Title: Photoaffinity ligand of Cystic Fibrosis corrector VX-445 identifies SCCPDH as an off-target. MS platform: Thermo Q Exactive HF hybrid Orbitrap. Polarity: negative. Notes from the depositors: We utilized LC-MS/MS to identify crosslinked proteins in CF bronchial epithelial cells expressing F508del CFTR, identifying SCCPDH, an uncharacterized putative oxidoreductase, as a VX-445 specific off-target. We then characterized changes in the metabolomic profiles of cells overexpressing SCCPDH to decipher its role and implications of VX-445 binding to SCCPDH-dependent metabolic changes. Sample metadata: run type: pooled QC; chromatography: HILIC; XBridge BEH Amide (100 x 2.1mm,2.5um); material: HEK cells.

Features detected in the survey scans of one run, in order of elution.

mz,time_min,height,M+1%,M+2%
219.062,8.80,6.0e4,-,-
289.982,8.84,7.3e4,13,39
318.077,8.84,3.2e4,-,-
343.915,8.86,4.7e4,-,-
100.933,8.87,1.6e5,-,-
246.073,8.87,6.8e4,11,-
115.920,8.88,6.6e4,-,-
112.985,8.88,2.2e5,-,-
100.933,8.90,1.3e5,-,-
426.012,8.90,4.6e4,-,-
419.108,8.91,3.1e4,-,-
321.131,8.92,1.1e5,14,-
253.050,8.92,3.6e4,-,-
273.039,8.94,7.5e4,-,-
174.040,8.97,5.8e4,-,-
133.014,8.98,2.2e5,-,-
128.035,8.98,6.5e4,-,-
301.053,8.99,3.4e4,-,-
398.026,9.00,7.8e4,-,-
133.014,9.00,2.2e5,-,-
308.119,9.04,6.1e4,-,-
405.092,9.04,1.9e5,14,-
100.933,9.08,1.2e5,-,-
93.046,9.10,3.8e4,-,-
252.039,9.11,6.1e4,-,-
271.082,9.12,3.4e4,-,-
131.082,9.13,2.2e5,-,-
210.028,9.13,9.0e4,-,-
174.107,9.14,5.9e4,-,-
467.035,9.14,3.3e4,-,-
106.041,9.15,7.9e4,-,-
247.057,9.16,2.1e5,-,-
229.046,9.17,6.6e4,12,-
280.104,9.17,3.8e4,-,-
450.174,9.19,7.6e4,19,-
231.027,9.19,6.4e4,-,-
116.928,9.22,2.3e5,-,-
420.022,9.25,5.3e4,-,-
357.000,9.25,9.2e4,-,-
90.010,9.26,6.6e4,-,-
241.012,9.27,1.4e5,9,-
460.028,9.27,6.3e4,19,-
422.088,9.30,1.2e5,17,-
112.985,9.33,2.2e5,-,-
336.888,9.33,3.4e4,-,-
132.030,9.34,5.0e4,-,-
115.003,9.34,4.0e4,-,-
213.085,9.35,4.3e4,-,-
260.026,9.35,3.4e4,-,-
135.029,9.35,4.3e4,-,-
134.047,9.36,6.2e4,-,-
100.933,9.36,1.1e5,-,-
146.101,9.36,5.7e4,-,-
378.982,9.37,3.0e4,-,-
225.099,9.38,5.3e4,-,-
171.006,9.39,1.5e5,-,-
336.051,9.39,3.1e4,-,-
273.057,9.39,9.4e4,24,-
392.014,9.40,4.0e4,-,-
274.042,9.43,6.5e4,25,-
187.941,9.44,4.2e4,-,-
371.015,9.44,5.1e4,-,-
131.082,9.44,6.1e4,-,-
133.014,9.46,2.2e5,-,-
334.126,9.48,3.9e4,-,-
100.933,9.49,9.4e4,-,-
116.928,9.51,2.1e5,-,-
258.039,9.52,2.3e5,7,-
112.985,9.53,2.2e5,-,-
116.928,9.57,2.3e5,-,-
549.168,9.58,4.9e4,27,-
100.933,9.59,1.1e5,-,-
784.152,9.61,4.0e4,-,-
348.001,9.64,1.7e5,10,-
289.033,9.65,1.5e5,9,-
387.010,9.65,3.3e4,-,-
134.047,9.70,5.9e4,-,-
228.028,9.75,3.0e4,-,-
343.092,9.76,6.0e4,-,-
112.985,9.76,2.2e5,-,-
133.014,9.77,1.5e5,-,-
134.047,9.77,1.5e5,6,-
112.985,9.79,2.3e5,-,-
90.010,9.80,6.2e4,-,-
91.030,9.80,3.1e4,-,-
319.044,9.80,3.8e4,-,-
133.014,9.81,1.3e5,-,-
347.004,9.83,6.0e4,-,-
112.985,9.86,2.2e5,-,-
373.102,9.87,3.8e4,-,-
100.933,9.88,9.2e4,-,-
100.933,9.89,8.9e4,-,-
261.109,9.94,9.3e4,-,-
449.153,9.94,5.8e4,21,-
194.924,9.94,3.5e4,-,-
192.928,9.95,7.6e4,-,-
112.937,9.96,7.9e4,-,-
100.933,9.97,1.3e5,-,-
148.918,9.97,3.1e4,-,-
100.933,9.98,1.5e5,-,-
662.605,9.98,4.8e4,-,-
760.081,9.98,2.2e5,24,7
711.093,9.98,4.1e4,59,-
782.063,9.98,3.0e4,-,-
73.569,9.99,8.9e4,-,-
730.092,9.99,4.8e4,30,-
133.014,9.99,1.1e5,-,-
146.923,9.99,8.0e4,-,-
112.985,9.99,2.0e5,-,-
112.937,9.99,1.2e5,-,-
106.041,10.00,1.0e5,-,-
290.968,10.00,3.5e4,-,-
147.921,10.01,4.8e4,-,-
91.931,10.01,3.8e4,-,-
133.014,10.02,1.5e5,-,-
149.936,10.02,1.3e5,-,-
884.172,10.03,9.5e4,38,14
112.937,10.03,6.4e4,-,-
193.926,10.04,1.3e5,-,-
134.027,10.05,4.5e4,-,-
443.128,10.05,4.4e4,-,-
320.985,10.05,4.4e4,-,-
222.058,10.05,3.1e4,-,-
100.933,10.05,1.3e5,-,-
323.983,10.05,3.8e4,-,-
341.019,10.05,4.4e4,-,-
481.090,10.06,3.6e4,-,-
243.042,10.06,7.6e4,-,-
100.933,10.06,1.3e5,-,-
357.000,10.08,6.2e4,-,-
92.996,10.09,4.4e4,-,-
335.064,10.09,5.9e4,11,-
133.014,10.11,1.1e5,-,-
106.041,10.11,7.8e4,-,-
90.010,10.11,6.3e4,-,-
134.046,10.12,7.9e4,7,-
91.030,10.13,3.1e4,-,-
112.985,10.17,2.1e5,-,-
100.933,10.18,8.9e4,-,-
133.014,10.18,7.4e4,-,-
104.025,10.19,4.2e4,-,-
533.106,10.21,6.3e4,-,-
164.956,10.21,3.4e4,-,-
116.928,10.22,2.3e5,-,-
100.933,10.23,1.1e5,-,-
91.030,10.23,3.0e4,-,-
338.067,10.24,9.1e4,13,-
216.928,10.25,3.7e4,-,-
134.047,10.25,8.4e4,7,-
96.960,10.26,8.7e4,-,-
445.053,10.26,3.1e4,-,-
112.985,10.27,2.0e5,-,-
96.960,10.28,9.8e4,-,-
106.041,10.28,8.3e4,-,-
134.047,10.29,7.0e4,-,-
134.046,10.31,8.2e4,-,-
100.933,10.32,1.5e5,-,-
558.065,10.32,8.3e4,17,-
99.926,10.32,3.7e4,-,-
112.985,10.33,1.5e5,-,-
158.968,10.33,5.7e4,-,-
225.897,10.33,4.3e4,-,-
100.933,10.33,1.9e5,-,-
307.907,10.33,8.7e4,-,-
264.927,10.34,5.3e4,-,-
78.959,10.34,2.3e5,-,-
226.966,10.34,5.9e4,-,-
322.941,10.34,3.1e4,-,-
115.920,10.34,6.8e4,-,-
207.931,10.34,4.2e4,-,-
742.801,10.34,3.1e4,-,-
278.925,10.34,8.3e4,-,-
175.968,10.34,5.3e4,-,-
246.960,10.34,3.2e4,-,-
235.926,10.35,1.6e5,-,-
289.949,10.35,1.5e5,31,27
392.906,10.35,3.5e4,-,-
388.937,10.35,1.9e5,32,15
173.926,10.35,1.4e5,-,-
500.920,10.35,1.4e5,-,-
502.919,10.35,9.0e4,38,21
129.936,10.35,8.6e4,-,-
262.930,10.35,8.4e4,26,-
501.921,10.35,8.1e4,-,-
148.949,10.35,5.8e4,-,-
304.909,10.35,5.5e4,30,84
340.946,10.35,3.5e4,-,-
615.902,10.35,3.4e4,-,-
614.901,10.35,3.3e4,-,-
100.933,10.36,2.3e5,-,-
387.941,10.36,1.9e5,-,-
164.944,10.36,1.4e5,-,-
743.303,10.36,3.5e4,-,-
102.988,10.36,6.6e4,-,-
210.950,10.37,1.7e5,-,-
99.926,10.37,5.5e4,-,-
120.954,10.37,3.9e4,-,-
115.989,10.37,1.6e5,-,-
276.954,10.37,7.5e4,-,-
115.991,10.37,3.5e4,-,-
192.939,10.38,4.8e4,-,-
132.980,10.38,1.6e5,-,-
244.964,10.38,3.6e4,-,-
144.923,10.39,7.8e4,-,-
404.496,10.39,7.4e4,57,-
427.499,10.39,4.0e4,56,-
101.933,10.39,3.2e4,-,-
288.937,10.39,6.5e4,18,-
336.521,10.40,2.0e5,19,-
131.984,10.40,1.3e5,12,-
370.508,10.40,1.0e5,56,-
393.512,10.40,8.9e4,45,-
70.999,10.40,5.6e4,-,-
116.985,10.41,1.8e5,-,-
86.994,10.41,9.9e4,-,-
136.939,10.41,9.5e4,-,-
617.562,10.41,9.2e4,65,-
392.895,10.41,7.9e4,35,-
788.031,10.41,7.3e4,46,-
396.489,10.41,5.3e4,64,-
609.083,10.41,4.6e4,-,-
430.478,10.41,4.5e4,70,-
422.472,10.41,4.0e4,44,-
651.049,10.41,3.9e4,59,-
405.496,10.41,3.2e4,-,-
161.979,10.41,6.4e4,-,-
726.015,10.41,5.7e4,41,-
506.877,10.41,3.5e4,-,-
371.508,10.41,3.5e4,-,-
628.054,10.41,3.4e4,-,-
98.964,10.41,5.6e4,-,-
97.959,10.41,4.6e4,-,-
617.060,10.42,1.6e5,-,-
337.022,10.42,6.4e4,-,-
262.902,10.42,5.7e4,-,-
704.044,10.42,5.4e4,-,-
362.507,10.42,3.3e4,-,-
78.959,10.43,2.1e5,-,-
212.937,10.43,4.3e4,-,-
397.490,10.43,3.2e4,-,-
211.941,10.43,3.2e4,-,-
194.927,10.43,7.7e4,-,-
120.944,10.43,6.7e4,-,-
666.045,10.43,4.1e4,-,-
116.985,10.44,1.4e5,-,-
262.912,10.45,4.4e4,-,-
158.986,10.46,5.8e4,-,-
349.054,10.47,3.4e4,-,-
106.041,10.48,8.0e4,-,-
78.959,10.49,2.0e5,-,-
100.933,10.49,1.8e5,-,-
112.985,10.50,1.6e5,-,-
248.078,10.50,3.9e4,-,-
78.959,10.51,2.0e5,-,-
134.047,10.52,6.9e4,-,-
112.985,10.53,1.7e5,-,-
100.933,10.56,1.1e5,-,-
78.959,10.56,2.1e5,-,-
115.920,10.56,4.8e4,-,-
106.041,10.57,5.5e4,-,-
130.983,10.58,1.1e5,-,-
134.047,10.58,6.5e4,-,-
112.985,10.59,1.8e5,-,-
90.010,10.59,5.8e4,-,-
134.047,10.60,6.2e4,-,-
78.959,10.61,2.2e5,-,-
116.928,10.63,2.0e5,-,-
112.985,10.64,1.9e5,-,-
78.959,10.65,2.3e5,-,-
132.867,10.65,3.7e4,-,-
100.933,10.66,6.8e4,-,-
107.025,10.66,4.6e4,-,-
96.960,10.66,2.0e5,-,-
112.985,10.67,1.9e5,-,-
91.030,10.69,3.0e4,-,-
116.928,10.69,2.0e5,-,-
112.985,10.69,1.8e5,-,-
112.985,10.72,1.9e5,-,-
115.920,10.72,4.3e4,-,-
90.010,10.72,5.8e4,-,-
100.933,10.73,9.7e4,-,-
134.047,10.73,6.1e4,6,-
116.928,10.74,1.9e5,-,-
196.894,10.74,6.2e4,-,-
100.933,10.74,9.8e4,-,-
134.046,10.74,6.2e4,-,-
587.032,10.74,5.0e4,21,-
685.008,10.74,3.4e4,21,-
425.081,10.75,1.3e5,-,-
112.985,10.77,1.9e5,4,-
350.103,10.78,3.9e4,-,-
231.932,10.79,6.2e4,-,-
78.959,10.81,2.3e5,-,-
112.985,10.81,1.9e5,-,-
96.960,10.81,1.3e5,-,-
100.933,10.81,9.3e4,-,-
115.920,10.81,4.4e4,-,-
134.047,10.81,6.0e4,-,-
91.030,10.81,3.1e4,-,-
100.933,10.83,9.5e4,-,-
96.960,10.84,1.1e5,-,-
91.030,10.84,3.1e4,-,-
100.933,10.84,9.0e4,-,-
164.956,10.86,3.1e4,-,-
116.928,10.86,2.0e5,-,-
536.070,10.86,3.5e4,-,-
106.041,10.88,5.6e4,-,-
96.960,10.88,1.0e5,-,-
90.010,10.90,6.3e4,-,-
107.025,10.90,4.5e4,-,-
353.005,10.91,8.1e4,-,-
100.933,10.92,8.4e4,-,-
134.046,10.92,6.1e4,-,-
91.030,10.92,3.1e4,-,-
194.946,10.93,4.9e4,-,-
588.076,10.95,1.7e5,18,-
112.985,10.95,2.0e5,-,-
133.014,10.96,3.8e4,-,-
195.051,10.96,4.6e4,-,-
111.008,10.96,3.3e4,-,-
402.995,10.97,9.9e4,-,-
134.046,10.97,6.7e4,-,-
633.129,10.97,5.4e4,28,-
91.030,10.97,3.0e4,-,-
613.143,10.98,9.6e4,-,-
709.123,10.98,4.5e4,28,14
116.928,10.98,1.7e5,-,-
524.939,11.01,5.0e4,22,-
427.025,11.01,3.4e4,-,-
78.959,11.03,2.1e5,-,-
112.985,11.03,2.0e5,-,-
116.928,11.03,1.6e5,-,-
90.010,11.03,6.1e4,-,-
90.010,11.04,6.0e4,-,-
100.933,11.04,7.0e4,-,-
106.041,11.06,4.8e4,-,-
115.920,11.06,3.7e4,-,-
116.928,11.06,1.8e5,-,-
112.985,11.06,1.9e5,-,-
100.933,11.07,7.2e4,-,-
78.959,11.07,2.1e5,-,-
107.025,11.08,4.5e4,-,-
91.030,11.08,3.0e4,-,-
146.961,11.08,1.7e5,-,-
90.010,11.09,5.9e4,-,-
146.961,11.09,2.2e5,-,-
96.960,11.09,3.9e4,-,-
90.010,11.12,5.5e4,-,-
100.933,11.13,8.9e4,-,-
106.041,11.13,5.6e4,-,-
176.952,11.14,3.6e4,-,-
78.959,11.14,1.8e5,-,-
176.960,11.14,6.1e4,-,-
178.948,11.15,1.1e5,-,-
502.860,11.15,3.5e4,-,-
226.927,11.15,9.5e4,-,-
434.872,11.15,9.4e4,-,-
118.965,11.15,9.1e4,-,-
564.831,11.15,4.4e4,11,-
134.047,11.15,7.1e4,-,-
173.926,11.15,3.0e4,-,-
90.010,11.16,6.2e4,-,-
164.927,11.16,4.6e4,-,-
372.902,11.16,4.3e4,-,-
112.985,11.16,1.8e5,-,-
107.025,11.16,5.0e4,-,-
208.917,11.17,4.7e4,-,-
440.838,11.17,4.5e4,-,-
310.880,11.18,7.3e4,-,-
242.944,11.19,4.1e4,-,-
109.040,11.19,3.7e4,-,-
104.025,11.19,4.3e4,-,-
100.933,11.20,8.5e4,-,-
90.010,11.20,5.5e4,-,-
95.025,11.20,3.3e4,-,-
134.046,11.20,6.8e4,-,-
91.030,11.21,3.1e4,-,-
78.959,11.22,2.0e5,-,-
116.928,11.22,1.4e5,-,-
78.959,11.23,1.9e5,-,-
116.928,11.23,1.4e5,-,-
112.985,11.24,1.8e5,-,-
134.047,11.24,6.4e4,-,-
118.966,11.24,5.8e4,-,-
90.010,11.24,6.0e4,-,-
112.985,11.25,1.8e5,-,-
118.966,11.27,4.6e4,-,-
112.985,11.27,1.8e5,-,-
90.010,11.28,5.5e4,-,-
338.989,11.29,1.5e5,-,-
90.010,11.29,5.9e4,-,-
91.030,11.29,3.4e4,-,-
78.959,11.30,1.8e5,-,-
118.966,11.30,3.8e4,-,-
107.025,11.30,4.8e4,-,-
106.041,11.33,6.6e4,-,-
134.047,11.35,6.7e4,-,-
116.928,11.36,1.7e5,-,-
78.959,11.37,1.9e5,-,-
742.071,11.38,3.9e4,-,-
